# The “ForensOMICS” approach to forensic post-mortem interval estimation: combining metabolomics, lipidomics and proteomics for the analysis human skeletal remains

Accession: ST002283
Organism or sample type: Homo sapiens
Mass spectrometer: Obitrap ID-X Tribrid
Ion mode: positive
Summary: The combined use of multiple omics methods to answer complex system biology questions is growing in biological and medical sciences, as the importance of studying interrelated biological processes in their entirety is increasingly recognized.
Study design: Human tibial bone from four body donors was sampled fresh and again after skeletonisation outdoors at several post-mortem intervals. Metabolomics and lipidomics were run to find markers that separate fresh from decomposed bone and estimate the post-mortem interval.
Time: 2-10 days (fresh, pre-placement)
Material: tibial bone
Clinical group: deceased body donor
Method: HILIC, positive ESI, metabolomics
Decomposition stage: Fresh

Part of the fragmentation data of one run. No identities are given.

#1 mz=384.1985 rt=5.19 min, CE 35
(114.0656,999),(147.3658,85),(173.4604,77),(147.3750,71),(147.3542,71),(147.3456,52),(147.3357,47),(92.6764,47),(126.2341,46),(108.8398,45)
(64.8792,45),(152.3535,44),(341.1372,43),(67.6720,40),(199.6874,40),(66.7600,39),(93.9519,39)

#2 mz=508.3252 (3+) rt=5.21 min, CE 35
(133.0852,999),(491.4302,765),(177.1111,595),(173.4624,360),(147.3624,320),(147.3531,313),(147.3714,306),(147.3432,249),(429.7980,235),(147.3347,230)
(504.6167,224),(870.8080,224),(560.0081,218),(800.7747,217),(199.1243,215),(398.0493,195),(252.1188,183),(192.7493,172),(147.3815,169),(194.2134,168)
(144.1441,153),(141.3706,149)

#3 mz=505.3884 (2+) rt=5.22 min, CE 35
(173.4628,999),(133.0852,794),(362.2208,422),(177.1114,285),(591.3566,210),(221.1377,208),(497.3765,148),(525.3087,142),(254.1675,139),(329.1486,126)
(225.6202,115),(179.4870,111),(136.0754,109),(108.0900,103),(137.0362,100),(154.4213,97),(112.5491,96),(126.5370,93),(114.0657,93),(128.5256,88)
(119.1217,86),(102.3105,82)

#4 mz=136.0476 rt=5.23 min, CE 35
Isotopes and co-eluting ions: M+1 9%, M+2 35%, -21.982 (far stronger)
(136.0498,999),(118.0393,129),(109.0102,42),(91.0285,36),(68.0182,36),(57.9864,36),(118.1307,33)

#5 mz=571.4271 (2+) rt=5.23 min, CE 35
(173.4598,999),(133.0851,655),(221.1371,285),(177.1113,271),(563.4109,167),(199.1236,161),(829.5127,158),(428.7624,150),(635.3860,132),(482.2944,123)
(429.2607,108),(232.3133,105),(479.0967,102),(273.4131,101),(453.2627,98),(199.6253,90),(1090.4425,90),(229.6674,87),(171.7760,85),(1057.7374,84)
(117.0353,78),(160.9000,78)

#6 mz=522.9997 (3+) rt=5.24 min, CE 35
(133.0851,999),(177.1114,976),(173.4635,691),(199.1242,663),(221.1372,643),(381.3451,553),(1469.4949,519),(326.7239,481),(262.9913,459),(326.7437,433)
(300.0248,424),(198.6351,424),(301.4464,412),(707.5501,402),(147.4811,382),(267.8104,379),(268.6543,369),(233.2151,359),(216.1078,352),(134.0485,298)

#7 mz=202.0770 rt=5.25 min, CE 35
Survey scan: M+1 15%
(202.0769,999),(64.9369,38),(165.0043,37),(191.9509,35),(88.8878,35),(102.0908,34),(148.0338,29),(102.0226,28)

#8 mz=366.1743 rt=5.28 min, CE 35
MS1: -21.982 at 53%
(366.1745,999),(173.4579,778),(173.4670,169),(128.4635,96),(221.9532,85),(76.0871,76),(104.5537,71),(73.5985,70),(68.4573,69),(297.4716,69)
(214.6219,69),(151.6519,68),(73.5921,67)

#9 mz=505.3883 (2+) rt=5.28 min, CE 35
(173.4642,999),(133.0851,802),(177.1113,403),(173.4550,373),(221.1374,305),(309.1896,216),(547.3303,211),(635.3829,193),(243.1512,183),(573.0946,180)
(503.3062,170),(518.9923,167),(154.2478,156),(246.0643,155),(248.0609,148),(240.6572,146),(231.0105,145),(297.7507,141),(334.7253,139),(186.1178,138)
(229.6503,135),(239.2784,133)

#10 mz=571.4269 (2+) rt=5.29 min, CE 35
(133.0851,999),(177.1113,642),(221.1372,465),(173.4570,310),(265.1634,296),(428.7635,256),(355.0087,213),(658.4893,201),(622.7069,196),(554.8931,195)
(272.5888,187),(404.3394,179),(163.2703,165),(134.0884,165),(294.3701,162),(130.9597,147),(144.3149,146),(108.0034,145),(133.3433,130),(123.6591,130)
(117.9373,127),(130.1204,125)

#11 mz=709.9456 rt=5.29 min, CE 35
(89.0598,999),(133.0863,614),(87.0442,256),(177.1127,221),(553.9612,128),(342.9602,126),(703.5040,122),(330.9418,117),(591.1196,116),(397.7986,108)
(579.2226,105),(82.9784,104),(146.8208,104),(176.9832,99),(127.0923,97),(140.9952,96)

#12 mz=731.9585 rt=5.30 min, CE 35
(89.0598,999),(133.0862,726),(221.1389,325),(87.0442,314),(177.1121,235),(564.4611,215),(468.0769,184),(333.8296,171)

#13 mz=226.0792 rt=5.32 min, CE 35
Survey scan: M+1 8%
(226.0789,999),(84.0312,256),(108.0514,236)

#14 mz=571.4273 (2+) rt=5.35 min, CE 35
(133.0852,999),(177.1114,598),(147.3700,293),(147.3603,290),(221.1368,282),(437.2770,264),(147.3497,241),(173.4580,226),(199.1238,210),(117.0903,206)
(266.0261,195),(772.1835,192),(369.8630,188),(289.7581,185),(173.4650,184),(314.0123,177),(147.3792,171),(341.3419,165),(149.0294,165),(270.3008,161)
(213.2242,153),(139.5706,152)

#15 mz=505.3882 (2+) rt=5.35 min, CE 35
(173.4625,999),(133.0850,722),(177.1114,521),(362.2215,343),(221.1370,184),(635.3811,167),(429.0594,140),(351.8039,136),(990.2706,128),(342.3448,121)
(258.6824,121),(207.0654,116),(279.7337,114),(300.5608,111),(176.5530,106),(131.0690,106),(167.7359,98),(117.0905,89),(127.1768,84),(100.0393,75)
(107.4675,75),(104.6845,64)

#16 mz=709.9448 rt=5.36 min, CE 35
(89.0598,999),(133.0862,721),(87.0440,231),(664.4583,166),(177.1127,162),(221.1396,142),(608.3939,138),(565.9968,138),(419.1262,131),(178.1890,127)
(92.0230,126),(104.9472,113),(208.9990,111),(214.0538,109),(283.0640,106)

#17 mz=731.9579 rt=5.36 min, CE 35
(89.0599,999),(133.0863,561),(87.0442,328),(177.1121,287),(526.0439,148),(193.7740,140),(469.4988,138),(326.8677,137),(410.7517,131),(150.9418,129)
(320.0604,121)

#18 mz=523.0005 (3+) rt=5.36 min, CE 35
(173.4619,999),(133.0853,253),(177.1115,135),(221.1376,102),(243.1502,87),(449.6033,78),(408.8211,74),(1114.6309,74),(1510.6044,67),(464.0589,65)
(395.2163,64),(491.8178,64),(314.5443,61),(329.7224,59),(189.7712,59),(220.2791,58),(145.0334,43)

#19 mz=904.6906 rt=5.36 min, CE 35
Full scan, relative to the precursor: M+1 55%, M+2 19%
(133.0853,999),(635.3871,522),(423.8526,499),(177.1115,495),(624.4291,474),(671.2419,450),(197.1466,410),(165.1926,376),(112.0551,327),(127.1155,316)
(109.1348,305)

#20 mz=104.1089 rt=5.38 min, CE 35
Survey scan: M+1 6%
(104.1064,999),(60.0804,507),(58.0648,156),(59.0726,33)

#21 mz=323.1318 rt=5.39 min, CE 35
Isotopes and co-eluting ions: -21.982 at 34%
(323.1314,999),(147.3560,168),(173.4641,162),(147.3468,156),(173.4567,144),(147.3369,141),(147.3762,138),(147.3665,136),(200.4773,101),(103.1103,96)
(62.7755,92),(112.7364,90),(88.5927,89),(70.1864,85),(272.1830,85),(147.3284,84)

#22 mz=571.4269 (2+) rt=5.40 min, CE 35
(133.0852,999),(177.1110,871),(173.4592,719),(221.1371,342),(1136.7505,317),(428.7644,295),(693.6414,291),(493.0166,273),(568.2443,261),(134.0887,258)
(221.6380,238),(178.1145,229),(243.1496,223),(562.5213,223),(660.0333,223),(513.8506,209),(126.3868,190),(165.8063,185),(137.8205,175),(135.2907,169)
(113.0904,156),(110.2573,147)

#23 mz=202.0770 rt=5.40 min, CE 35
(202.0769,999),(156.1833,41),(129.0841,39),(86.0595,33),(169.9946,33),(99.9868,32),(121.0758,31),(164.1226,31),(177.8306,29),(139.1246,29)
(150.1058,29),(174.9269,25)

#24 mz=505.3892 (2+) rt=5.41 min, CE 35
(133.0852,999),(221.1379,403),(177.1119,388),(173.4585,279),(547.3300,258),(362.2215,252),(931.2511,216),(842.8427,212),(987.6971,197),(435.8102,196)
(199.1242,194),(684.0272,194),(359.4572,193),(888.1517,189),(195.9816,183),(235.9886,183),(124.0800,173),(287.4558,170),(176.2320,156),(173.6808,154)
(171.5874,143),(136.9209,142)

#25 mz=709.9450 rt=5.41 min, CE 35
(89.0599,999),(133.0863,454),(87.0441,262),(539.3286,127),(177.1124,121),(175.8092,113),(199.1253,112),(290.9108,111),(310.8105,99),(336.1472,98)
(220.0738,95),(135.0808,92)

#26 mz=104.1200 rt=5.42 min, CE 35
(60.0804,999),(58.0648,390),(59.0726,75)

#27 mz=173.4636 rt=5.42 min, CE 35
(136.1132,999),(168.2480,820),(76.1215,783),(80.8495,732),(105.7851,729),(59.7265,726),(160.7062,716),(64.4604,695)

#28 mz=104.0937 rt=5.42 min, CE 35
(60.0804,999),(58.0648,525),(59.0726,81)

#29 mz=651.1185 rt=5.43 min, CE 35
(133.0853,999),(89.0592,957),(230.0561,483),(611.9594,458),(369.8207,394),(141.1227,367)

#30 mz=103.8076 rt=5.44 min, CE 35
(60.0804,999),(58.0648,303),(59.0726,58)

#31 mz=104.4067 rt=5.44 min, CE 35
(60.0804,999),(58.0648,396),(59.0726,69)

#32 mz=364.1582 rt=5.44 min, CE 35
(364.1585,999),(173.4644,264),(223.5222,63),(346.1468,63),(196.4543,63),(165.5564,61),(122.4416,59),(91.2824,56),(150.6555,54),(78.6918,54)
(104.3039,51),(175.7958,51),(78.7417,48),(69.8357,47),(83.6709,47),(96.5476,46)

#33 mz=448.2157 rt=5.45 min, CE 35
(448.2158,999),(403.1950,65),(250.1525,48),(114.9422,45),(131.8894,44),(157.8487,42)

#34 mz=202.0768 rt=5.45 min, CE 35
(202.0769,999),(173.4563,165),(173.4659,120),(107.5776,36),(76.2208,34),(175.6637,33),(120.7250,32),(199.1825,31),(151.7837,31),(156.5284,31)
(59.6598,30),(98.1137,30),(66.5792,29),(57.3454,28),(53.8818,28)

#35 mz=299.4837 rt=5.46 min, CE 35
(173.4655,999),(173.4557,913),(109.1087,144),(129.6119,142),(59.1793,140),(246.1527,139),(59.2766,133),(137.5907,130),(136.4976,129)

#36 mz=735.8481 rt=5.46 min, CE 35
(532.4303,999),(603.6710,991),(374.3975,940),(516.3792,939),(364.4229,909),(348.4194,881),(472.2958,874),(166.0506,691),(98.9298,535),(98.0774,474)

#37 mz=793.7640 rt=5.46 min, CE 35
(342.7930,999),(357.3670,965),(567.2353,921),(296.2688,891),(573.7967,889),(479.2358,863),(571.2977,818),(361.3777,787),(168.0900,767),(89.0593,717)
(139.8704,630),(108.1228,516),(102.0651,481),(88.8767,368),(88.9317,361),(88.9009,357)

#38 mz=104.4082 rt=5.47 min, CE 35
(60.0804,999),(58.0648,456),(59.0726,79)

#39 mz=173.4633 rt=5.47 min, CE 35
(147.3528,999),(147.3633,746),(147.3435,713),(147.3718,515),(71.6908,508),(60.1070,486),(65.5031,473),(59.1772,458),(61.3731,455),(161.5977,454)
(173.4643,448),(148.0811,446),(124.4259,444),(91.3906,423),(75.1332,405),(53.1492,391)

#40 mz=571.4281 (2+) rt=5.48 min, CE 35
(173.4628,999),(133.0852,863),(177.1114,404),(402.0632,235),(524.0481,226),(383.8672,225),(714.5726,217),(552.4645,216),(546.2462,210),(537.8500,203)
(361.8395,202),(359.2818,201),(589.7651,199),(346.3380,188),(453.9017,185),(199.5786,174),(169.3378,157),(161.5552,156),(188.8493,152),(128.4740,145)
(144.6928,139),(146.9357,136)

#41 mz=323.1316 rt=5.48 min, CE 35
(323.1319,999),(104.1064,487),(318.7019,291),(178.7810,283),(235.1361,280),(288.2477,261)

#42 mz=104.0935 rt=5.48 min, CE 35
(60.0804,999),(58.0648,296),(59.0726,58)

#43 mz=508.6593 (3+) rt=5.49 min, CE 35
(491.4288,999),(133.0851,840),(177.1114,675),(173.4577,495),(147.3591,449),(147.3497,385),(754.9471,310),(802.4996,298),(147.3684,295),(485.3031,288)
(1054.0166,287),(185.3561,275),(212.2451,270),(221.5232,269),(968.0693,266),(151.5632,264),(177.2079,262),(202.9783,261),(933.8179,260),(242.3444,260)
(173.4648,243),(290.0934,241)

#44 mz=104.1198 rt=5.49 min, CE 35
(60.0804,999),(58.0648,399),(59.0726,66)

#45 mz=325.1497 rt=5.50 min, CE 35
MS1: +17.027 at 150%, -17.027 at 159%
(70.0648,999),(248.7624,216),(254.1122,196),(88.9617,176),(107.1166,171),(67.9091,165),(208.1100,165),(306.9553,161),(88.8718,158),(264.8318,156)

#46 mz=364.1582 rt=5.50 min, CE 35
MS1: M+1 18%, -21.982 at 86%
(364.1581,999),(346.1480,52),(208.1044,26),(272.9181,24),(68.0083,22),(206.9958,21),(64.9651,21),(218.1479,21)

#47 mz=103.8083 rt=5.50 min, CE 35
(60.0804,999),(58.0648,438),(59.0726,76)

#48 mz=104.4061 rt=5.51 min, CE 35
(60.0804,999),(58.0648,275),(59.0726,52)

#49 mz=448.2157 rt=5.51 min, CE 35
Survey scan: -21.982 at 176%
(448.2156,999),(147.3604,90),(173.4633,79),(147.3505,65),(147.3701,55),(147.3401,55),(403.1943,52),(175.3555,51),(101.2721,42),(236.6354,41)
(193.7405,40),(98.8075,40),(119.3288,38),(93.2375,38),(98.8015,37),(445.6339,37),(132.6531,36),(81.1957,36)

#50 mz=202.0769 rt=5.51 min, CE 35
(202.0768,999),(173.4619,253),(173.4536,47),(173.4694,41),(99.4828,37),(125.5530,35),(84.6952,34),(61.9564,33),(55.1578,33),(77.2060,33)
(73.3284,30),(145.9795,28),(73.4912,28),(52.3459,27)

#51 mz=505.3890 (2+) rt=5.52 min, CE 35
(133.0852,999),(173.4593,643),(177.1113,637),(221.1385,344),(695.0582,271),(272.2860,247),(346.1395,237),(563.1939,219),(591.3543,213),(212.6569,196)
(143.1901,196),(171.0750,194),(183.3339,187),(210.3122,186),(243.9066,176),(166.4662,172),(145.8135,172),(135.4929,151),(143.7776,139),(113.1908,139)
(119.5480,125),(119.2440,124)

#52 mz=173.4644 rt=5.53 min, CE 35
(96.8798,999),(145.9262,901),(59.0862,826),(68.8863,787),(108.1062,769)

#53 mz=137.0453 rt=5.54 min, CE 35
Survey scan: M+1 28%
(137.0452,999),(110.0342,231),(119.0347,180),(110.8945,47),(59.9400,43)

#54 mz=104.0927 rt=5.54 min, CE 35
(60.0804,999),(58.0648,264),(59.0726,53)

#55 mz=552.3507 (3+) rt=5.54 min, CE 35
(173.4626,999),(535.4548,354),(177.1112,158),(173.4538,129),(1318.6567,104),(1227.8519,95),(319.2254,91),(261.9805,91),(906.9778,86),(448.7693,85)
(423.7162,85),(306.7913,83),(310.6257,82),(181.9188,78),(264.8731,75),(166.5753,71),(159.4408,71),(194.3195,67)

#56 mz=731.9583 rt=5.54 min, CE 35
(89.0598,999),(133.0861,647),(177.1123,256),(87.0440,249),(121.9904,150),(107.1379,122)

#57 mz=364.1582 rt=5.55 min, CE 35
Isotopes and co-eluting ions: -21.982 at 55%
(364.1584,999),(346.1482,67),(228.0623,40),(151.0957,35),(146.1265,33),(278.1692,31)

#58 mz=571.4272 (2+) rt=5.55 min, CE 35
(133.0851,999),(173.4608,855),(177.1112,418),(199.1239,212),(221.1375,199),(574.6335,194),(662.4160,174),(645.9064,167),(303.7050,160),(342.5044,158)
(588.9119,155),(199.6257,152),(193.6144,146),(179.3750,142),(134.0887,138),(161.5883,135),(155.0446,130),(172.9210,129),(124.5294,125),(180.8079,123)
(164.5674,120),(138.4646,116)

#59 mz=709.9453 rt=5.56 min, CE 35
(89.0599,999),(133.0862,455),(87.0440,181),(177.1120,170),(561.2859,114),(246.2869,110),(99.9354,108),(97.1306,106),(145.1520,106),(111.9047,103)
(195.1965,99),(333.2675,97),(690.5938,96),(274.9176,94),(231.9085,92)

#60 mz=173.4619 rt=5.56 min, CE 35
(173.4610,999),(165.5248,112),(108.4972,103),(62.4403,99),(74.7712,98),(53.5387,90),(62.1559,89)
